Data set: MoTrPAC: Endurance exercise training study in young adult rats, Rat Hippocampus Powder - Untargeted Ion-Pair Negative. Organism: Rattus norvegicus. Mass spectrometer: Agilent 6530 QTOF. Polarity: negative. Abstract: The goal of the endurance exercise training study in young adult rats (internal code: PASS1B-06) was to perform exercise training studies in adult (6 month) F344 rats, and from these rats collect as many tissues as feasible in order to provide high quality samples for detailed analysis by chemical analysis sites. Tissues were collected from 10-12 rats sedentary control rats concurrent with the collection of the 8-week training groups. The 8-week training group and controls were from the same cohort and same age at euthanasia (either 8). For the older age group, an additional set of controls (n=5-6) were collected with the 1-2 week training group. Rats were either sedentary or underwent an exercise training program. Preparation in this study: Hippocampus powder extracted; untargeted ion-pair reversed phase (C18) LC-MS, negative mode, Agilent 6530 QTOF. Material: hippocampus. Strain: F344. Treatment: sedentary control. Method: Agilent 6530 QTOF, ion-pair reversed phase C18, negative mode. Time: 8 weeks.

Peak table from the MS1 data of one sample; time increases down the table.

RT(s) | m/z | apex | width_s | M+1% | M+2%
1035 | 879.516 | 1.2e3 | 11 | - | -
1036 | 409.312 | 3.1e3 | 8 | 39 | -
1036 | 863.599 | 1.6e3 | 16 | - | -
1036 | 473.349 | 1.6e3 | 8 | - | -
1036 | 960.605 | 1.1e3 | 8 | - | -
1036 | 923.865 | 1.0e3 | 23 | - | -
1036 | 763.539 | 1.0e3 | 42 | - | -
1037 | 746.614 | 3.4e3 | 25 | - | -
1037 | 472.346 | 3.0e3 | 8 | - | -
1037 | 1131.485 | 1.2e3 | 64 | - | -
1038 | 817.573 | 1.3e3 | 48 | - | -
1038 | 878.647 | 1.1e3 | 5 | - | -
1038 | 963.539 | 1.0e3 | 20 | - | -
1038 | 1017.603 | 1.0e3 | 21 | 81 | -
1038 | 749.620 | 9.5e2 | 9 | - | -
1039 | 766.553 | 1.7e3 | 14 | - | -
1039 | 835.541 | 1.6e3 | 17 | - | -
1039 | 863.566 | 1.5e3 | 11 | - | -
1039 | 925.565 | 1.0e3 | 6 | - | -
1040 | 862.571 | 1.5e3 | 13 | - | -
1040 | 854.569 | 1.5e3 | 10 | - | -
1040 | 934.506 | 1.4e3 | 9 | - | -
1040 | 879.559 | 1.4e3 | 11 | - | -
1040 | 750.619 | 1.1e3 | 15 | - | -
1041 | 876.552 | 3.5e3 | 56 | - | -
1041 | 857.565 | 1.8e3 | 20 | 74 | -
1041 | 864.499 | 1.4e3 | 8 | - | -
1041 | 726.621 | 1.1e3 | 15 | - | -
1041 | 904.571 | 1.0e3 | 15 | - | -
1041 | 1097.542 | 1.0e3 | 16 | - | -
1041 | 633.037 | 9.6e2 | 13 | - | -
1041 | 1087.524 | 9.6e2 | 12 | - | -
1042 | 856.570 | 2.0e3 | 28 | - | -
1042 | 929.539 | 1.2e3 | 6 | - | -
1042 | 961.594 | 1.1e3 | 13 | - | -
1042 | 848.585 | 9.8e2 | 11 | - | -
1043 | 702.595 | 2.2e3 | 25 | - | -
1043 | 743.646 | 1.7e3 | 7 | - | -
1043 | 917.561 | 1.6e3 | 11 | - | -
1043 | 784.552 | 1.0e3 | 8 | - | -
